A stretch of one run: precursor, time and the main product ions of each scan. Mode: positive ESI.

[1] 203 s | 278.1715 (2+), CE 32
278.1723	10000
221.6296	4897
70.0652	1780
86.0965	1562
260.1493	1312
263.6517	1229
112.0869	1213
84.0443	1177
222.1307	1072
248.6471	1049
196.1340	973
186.1126	786
242.1399	648
225.6459	638

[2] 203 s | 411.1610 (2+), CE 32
389.1656	10000
389.6671	2678
340.6403	1277
70.0652	683
386.2148	464
380.6535	402
411.1608	354
116.0704	350
392.1139	326
341.1400	323
367.6427	316
755.3297	268
331.6341	252
113.0710	227

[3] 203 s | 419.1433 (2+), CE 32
397.1479	10000
388.1429	7271
254.1247	6582
310.0825	5342
388.6407	3203
70.0652	2942
282.1035	2683
419.1439	2612
397.6503	2480
267.0387	2184
339.6158	1714
195.0772	1683
348.6231	1404
282.5975	1279

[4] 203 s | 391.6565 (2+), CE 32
70.0652	10000
116.0707	3489
88.0395	1697
149.0232	1129
140.0339	916
112.0869	651
87.0554	618
196.0608	499
141.0651	464
312.6213	443
98.0238	437
641.2644	437
113.0717	436
157.0592	424

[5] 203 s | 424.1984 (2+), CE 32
402.2038	10000
387.1977	5898
402.7081	3147
159.0766	2463
70.0651	2106
387.6989	1927
84.0445	1891
141.0648	1754
175.1201	1500
110.0716	1331
129.1027	1327
88.0391	1118
136.0758	1055
112.0868	1037

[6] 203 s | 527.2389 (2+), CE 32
200.1395	10000
110.0715	4521
86.0965	4421
826.3473	3582
88.0394	3513
228.1341	3257
213.0981	3164
183.1129	2637
155.1180	2190
527.2410	1674
87.0555	1536
141.1024	1301
827.3446	1274
584.2454	1215

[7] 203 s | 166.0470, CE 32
120.0809	10000
131.0493	345
103.0543	322

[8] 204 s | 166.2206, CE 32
120.0809	10000
131.0493	375
103.0543	323

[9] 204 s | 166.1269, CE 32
120.0809	10000
131.0493	330
103.0545	289

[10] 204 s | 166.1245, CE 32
120.0809	10000
131.0491	354
103.0543	331

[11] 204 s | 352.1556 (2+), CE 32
295.1563	10000
84.0445	5868
330.1605	5139
136.0755	4529
102.0549	4012
110.0713	3206
295.6580	3190
343.1865	2688
342.6918	2615
286.1509	2440
287.1797	2168
86.0962	2080
286.6456	1936
222.6554	1912

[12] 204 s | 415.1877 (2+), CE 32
129.1024	10000
159.0762	7705
141.0661	6016
226.1185	4824
84.0808	4436
262.1400	4294
337.1487	3899
187.0724	3599
102.0551	3530
84.0444	3335
240.1341	3308
134.0447	2358
373.1709	2330
643.3065	1952

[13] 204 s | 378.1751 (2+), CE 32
70.0652	10000
116.0706	5933
113.0710	2078
141.0659	1534
87.0553	1429
112.0872	1242
501.2453	1236
255.1093	1144
348.1402	1064
98.0239	1019
196.0618	990
369.6603	989
378.1756	974
386.2148	958

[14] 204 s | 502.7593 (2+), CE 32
502.7597	10000
494.2468	3625
494.7468	1511
116.0707	1025
445.7395	812
143.0816	533
161.0921	518
380.1897	481
458.2552	463
70.0650	432
389.1949	336
171.0758	335
102.0550	326
189.0869	312

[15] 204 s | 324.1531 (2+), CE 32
187.1077	10000
433.2034	6343
72.0809	2698
88.0394	1969
70.0652	1614
84.0443	1493
127.0868	1478
142.0862	1476
102.0549	1415
112.0871	1202
434.2049	1130
415.1924	1077
130.0504	1010
148.0605	1007

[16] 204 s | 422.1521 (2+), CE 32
391.1486	10000
400.1544	5942
70.0654	4822
412.1516	3599
294.1175	2842
110.0718	2563
391.6561	2505
400.6609	1619
138.0534	1509
403.6355	1505
116.0707	1497
392.1240	1396
254.1251	1231
412.6483	1096

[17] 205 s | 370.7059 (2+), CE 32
110.0714	10000
70.0652	3047
86.0965	2979
129.1022	2517
275.6085	1810
266.1226	1650
237.1348	1307
209.1383	1306
349.1346	1234
84.0808	1219
87.0552	1117
249.0987	1115
314.1635	1094
362.1792	1060

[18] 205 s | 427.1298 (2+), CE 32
369.5977	10000
70.0653	8604
159.0764	6270
116.0705	5703
370.0991	4099
142.0501	3928
308.0453	3271
99.0549	3267
355.6008	2966
375.6167	2739
212.9952	2463
254.1243	2341
405.1410	2175
185.0015	2147

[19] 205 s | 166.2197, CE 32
120.0808	10000
131.0491	322
103.0543	294

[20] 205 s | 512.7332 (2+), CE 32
490.7383	10000
110.0713	8042
491.2411	4065
129.1022	1799
136.0893	1578
400.2005	1560
159.0762	1417
386.2033	1190
187.0724	1174
84.0805	1074
409.2081	972
141.0665	939
84.0447	916
95.0609	845

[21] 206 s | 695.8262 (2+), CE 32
673.8317	10000
674.3317	4614
129.1024	2332
131.0816	2126
695.8275	1838
242.1134	1541
234.1080	792
147.0765	665
186.1233	648
214.1193	627
664.8248	533
130.0502	476
658.8220	468
665.3202	425

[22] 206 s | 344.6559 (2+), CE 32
136.0757	10000
322.6609	9092
110.0715	6362
182.0811	3623
323.1629	3447
218.1273	2917
165.0547	2883
195.0877	2744
314.1482	2578
301.1393	2059
283.6217	1947
84.0809	1866
88.0394	1663
232.1243	1589

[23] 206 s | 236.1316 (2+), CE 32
84.0444	10000
74.0601	4871
110.0713	4797
251.1511	3091
86.0964	2311
279.1745	2296
56.0498	2238
257.1245	1969
166.0623	1904
85.0481	1836
239.1134	1801
70.0653	1674
352.1984	1656
288.1796	1534

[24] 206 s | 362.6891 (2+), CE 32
362.6895	10000
110.0716	3162
84.0808	2126
297.1408	1598
353.6852	1145
129.1021	991
571.2919	946
354.1784	941
84.0441	914
70.0648	907
702.3851	707
306.1419	687
115.0860	681
187.1081	604

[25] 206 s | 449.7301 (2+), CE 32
327.6693	10000
110.0715	5361
449.7294	3857
235.1132	2986
129.1019	2820
147.0767	2654
130.0500	2539
328.1719	2454
70.0650	2438
234.1081	2201
120.0813	2137
84.0816	2108
84.0445	1995
187.1076	1426

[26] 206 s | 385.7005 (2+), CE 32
70.0651	10000
263.6401	7300
120.0808	5522
110.0719	5332
129.1022	3535
116.0706	3398
175.1188	3372
84.0805	2688
385.6949	2028
255.1253	1891
185.0000	1841
264.1384	1790
560.2270	1780
312.1649	1573

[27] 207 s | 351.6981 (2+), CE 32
351.6980	10000
295.1559	3916
84.0445	1967
342.6932	1147
102.0549	1100
343.1844	1019
222.6557	973
295.6588	934
286.1517	903
70.0651	861
287.1792	840
86.0964	817
166.1139	721
313.1698	660

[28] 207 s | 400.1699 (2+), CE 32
70.0653	10000
116.0709	6279
88.0394	1903
110.0718	1559
501.2418	1489
140.0347	1343
196.0612	1097
87.0552	1083
98.0239	1037
641.2719	923
113.0708	881
581.2197	790
255.1133	695
348.1451	668

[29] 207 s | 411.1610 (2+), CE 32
389.1665	10000
389.6669	3381
110.0718	2235
340.6438	1217
72.0810	1199
70.0652	842
84.0442	609
283.0900	442
380.6508	431
116.0709	418
84.0811	394
755.3292	391
367.6449	388
341.1391	385

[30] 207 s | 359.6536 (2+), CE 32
304.1617	10000
175.1189	8408
329.1465	8281
433.2058	6133
140.0341	5005
84.0443	4521
70.0653	4141
88.0392	3997
415.1915	3186
158.0923	3064
285.6087	3027
307.6247	2920
116.0706	2664
328.6515	2031

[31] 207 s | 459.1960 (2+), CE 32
129.1024	10000
229.0821	9009
185.0921	7749
102.0551	4905
262.1398	4719
661.3147	4607
84.0444	4431
84.0809	4297
72.0809	4260
240.1342	3398
213.0872	2903
257.0765	2734
145.0608	2512
101.0707	2252

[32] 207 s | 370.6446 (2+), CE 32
348.6493	10000
110.0714	6450
349.1519	2803
86.0965	2424
674.3098	1650
129.1019	1285
175.1200	1234
266.1249	1104
84.0810	916
237.1340	875
87.0553	817
155.0937	817
209.1382	808
314.1679	762

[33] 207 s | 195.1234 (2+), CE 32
129.1024	10000
149.9613	7417
86.0966	6338
105.9351	4431
84.0809	3081
84.0444	2974
167.9720	2234
84.9598	2036
125.0714	1635
240.1336	1565
163.1146	1379
123.9464	1216
90.9476	999
89.9397	975

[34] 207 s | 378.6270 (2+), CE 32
356.6312	10000
304.6029	7119
334.6206	5967
378.6282	5474
347.6282	5396
70.0653	5366
305.0936	4583
325.6172	4211
326.6153	3335
110.0715	3096
231.0973	2998
112.0871	2908
175.1189	2754
357.1292	2625

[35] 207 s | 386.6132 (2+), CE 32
175.1189	10000
110.0720	8745
185.0007	8452
386.6126	8447
70.0652	7144
142.0502	7100
84.0445	6597
231.0055	6538
560.2352	5459
212.9947	5278
159.0781	4275
102.0558	3381
116.0713	3323
304.1652	3113

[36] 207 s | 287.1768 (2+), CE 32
287.1772	10000
230.6350	6016
84.0445	1362
70.0652	1261
231.1362	1203
86.0964	1187
175.1194	1091
222.6571	865
221.6300	856
278.1726	754
248.6478	724
278.6671	668
112.0870	613
225.6457	602

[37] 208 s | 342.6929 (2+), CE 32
342.6928	10000
286.1506	4033
84.0444	1720
110.0714	1604
86.0965	1218
286.6506	1197
313.1679	1054
70.0652	880
112.0874	635
136.0726	590
84.0807	541
102.0543	530
333.1733	526
222.6550	491

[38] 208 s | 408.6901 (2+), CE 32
129.1024	10000
84.0808	4121
84.0445	2852
240.1339	2649
363.1668	2629
262.1383	2137
270.1064	1975
373.1753	1765
327.1308	1737
72.0809	1660
242.1128	1552
101.0710	1486
128.0700	1407
381.1739	1366

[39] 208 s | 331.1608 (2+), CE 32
183.1132	10000
84.0446	8687
102.0550	8281
84.0808	8145
351.6990	6689
496.2592	3582
72.0809	3562
110.0718	3499
397.1840	3477
70.0654	3447
367.2109	3066
86.0966	2842
130.0510	2839
112.0875	2549

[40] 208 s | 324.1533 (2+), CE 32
187.1079	10000
433.2038	7041
72.0809	2983
88.0395	1824
127.0867	1572
84.0447	1512
142.0865	1434
102.0553	1427
70.0654	1334
434.2054	1218
112.0874	1049
415.1907	1043
148.0610	960
130.0503	875

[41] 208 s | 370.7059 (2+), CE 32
110.0715	10000
370.7069	5527
86.0964	2747
129.1021	2351
266.1256	1688
84.0807	1566
348.6453	1520
209.1396	1360
314.1678	1290
237.1348	1287
155.0924	1210
87.0552	1119
249.0972	1042
362.1956	967

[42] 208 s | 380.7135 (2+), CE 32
86.0965	10000
185.1650	9434
129.1024	7500
72.0809	4023
548.2680	3145
213.1599	2756
186.1232	1938
84.0809	1631
530.2575	1213
419.2250	1169
402.1995	834
234.1083	832
297.1548	745
186.1673	728

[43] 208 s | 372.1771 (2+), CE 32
372.1770	10000
110.0715	9067
129.1024	8130
136.0759	5474
84.0808	3372
267.6427	2820
182.0816	1909
319.1415	1761
84.0443	1738
240.1338	1470
165.0548	1387
504.2218	1168
222.1231	820
281.6405	815

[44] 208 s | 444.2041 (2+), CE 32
422.2090	10000
110.0715	6958
422.7101	3655
317.6747	2676
101.0711	2316
136.0756	2125
331.6732	2054
110.0966	1617
319.1398	1392
84.0443	1233
309.1613	1212
129.1025	1205
84.0808	1063
212.1021	1042

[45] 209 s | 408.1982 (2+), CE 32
129.1025	10000
84.0444	4199
84.0809	4053
102.0551	3281
408.1983	2969
240.1355	2322
363.1678	2094
140.0709	2039
130.0498	1968
86.0967	1886
373.1697	1876
72.0811	1718
110.0738	1698
262.1410	1682

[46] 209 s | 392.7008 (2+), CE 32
392.6987	10000
110.0714	4912
86.0965	3689
74.0602	3132
203.1025	2532
84.0443	1693
554.3040	1605
156.0767	1428
70.0651	1108
335.1711	1005
231.0950	973
327.1522	921
383.6990	912
102.0550	870

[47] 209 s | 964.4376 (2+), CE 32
964.4399	10000
209.1396	3247
164.1181	1676
237.1345	1675
352.1614	723
334.1511	681
652.2697	638
955.9317	590
253.0928	575
1276.5992	500
1024.5178	438
956.4286	395
955.4365	391
138.0662	302

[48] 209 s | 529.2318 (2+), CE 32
110.0716	10000
129.1020	6821
84.0447	3765
529.2310	3645
101.0707	3254
445.2458	3196
84.0810	2776
355.1232	2566
227.0659	2390
532.2698	2275
186.1244	2142
261.1554	2050
244.0939	1812
136.0762	1801

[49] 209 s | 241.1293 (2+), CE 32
227.0209	10000
229.0010	9610
84.0447	9065
130.0498	5436
243.0161	5112
183.9119	4966
169.6003	3227
219.1355	3213
211.0291	2599
227.9374	2556
210.9901	2164
259.0511	1875
192.9831	1859
225.0460	1843

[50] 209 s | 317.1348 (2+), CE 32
136.0757	10000
110.0719	8989
84.0440	7417
130.0503	7124
96.0446	4270
308.6206	4121
147.1127	3875
249.1007	3279
317.1366	2939
319.1366	2859
84.0808	2612
244.0989	2391
156.0787	2290
86.0963	2274

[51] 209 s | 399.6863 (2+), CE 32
399.6898	10000
110.0713	6401
70.0652	4104
84.0445	2944
86.0967	2527
206.0674	1854
116.0710	1798
129.1034	1666
377.1767	1484
72.0808	1481
391.1741	1326
390.6826	1158
84.0808	1144
156.0764	1122

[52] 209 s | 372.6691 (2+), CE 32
110.0714	10000
129.1023	8901
136.0755	4834
84.0807	4177
319.1369	1893
267.6438	1879
240.1334	1665
182.0810	1569
84.0446	1510
504.2165	1298
165.0545	1048
562.2718	882
259.1307	862
222.1237	842

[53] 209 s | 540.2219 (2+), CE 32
110.0715	10000
534.5754	2673
209.1399	2258
534.9083	1758
237.1352	1395
164.1182	1133
691.8123	863
534.2673	566
84.0806	561
84.0444	503
83.0601	480
692.3260	477
503.2405	474
715.3842	453

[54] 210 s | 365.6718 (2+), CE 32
129.1024	10000
373.1715	4924
84.0809	4692
88.0396	4119
209.0917	3967
72.0809	3884
240.1338	3540
313.1504	3281
372.1880	3083
239.1494	2849
140.0345	2756
390.2016	2717
262.1393	2639
242.0779	2620

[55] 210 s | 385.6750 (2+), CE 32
70.0653	10000
116.0707	6816
113.0713	2554
501.2418	1862
355.6402	1812
110.0722	1532
88.0396	1421
84.0448	1399
112.0868	1384
102.0549	1302
158.0933	1093
242.1142	1050
259.0920	1031
196.0593	1030

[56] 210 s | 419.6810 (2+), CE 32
419.6817	10000
129.1023	4895
84.0809	1995
110.0714	1847
102.0541	1387
84.0443	1329
130.0503	843
240.1342	688
147.0774	569
186.1245	556
156.0772	519
816.3725	519
234.1101	498
302.8008	489

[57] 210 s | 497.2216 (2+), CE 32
110.0717	10000
84.0445	3721
136.0753	3357
159.0762	2634
129.1023	2236
84.0809	2114
482.2283	2017
141.0659	1805
187.0713	1710
72.0809	1560
209.1396	1554
602.2965	1490
131.0817	1379
101.0715	1257

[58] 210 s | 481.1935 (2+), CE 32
361.1524	10000
110.0711	9346
152.0820	6865
445.1743	5967
70.0653	5815
129.1027	4226
86.0964	4011
84.0807	3379
319.1409	3269
84.0443	3220
343.1343	2274
463.1796	2234
187.1446	2064
419.8511	1729

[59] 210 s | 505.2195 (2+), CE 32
110.0716	10000
129.1025	3491
84.0446	3267
84.0806	3135
159.0761	2396
209.1397	1897
483.2481	1732
141.0659	1647
72.0813	1558
102.0548	1459
237.1346	1440
187.0705	1381
101.0706	1379
136.0749	1370

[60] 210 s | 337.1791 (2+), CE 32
337.1776	10000
72.0808	6816
98.0964	5288
129.1019	4258
227.1406	4143
419.2217	3010
128.0705	2861
84.0809	2593
84.0448	2439
255.1376	2406
186.1248	2063
130.0501	1985
234.1111	1525
162.0554	1324

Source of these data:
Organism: Homo sapiens
Mass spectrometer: Thermo Q Exactive HF-X Orbitrap
Study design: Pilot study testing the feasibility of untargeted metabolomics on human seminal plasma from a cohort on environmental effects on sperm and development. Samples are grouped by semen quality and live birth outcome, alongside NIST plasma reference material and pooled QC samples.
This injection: clinical group: low semen quality; material: seminal plasma; birth outcome: Not-live birth; seminal quality: LSQ
Dataset: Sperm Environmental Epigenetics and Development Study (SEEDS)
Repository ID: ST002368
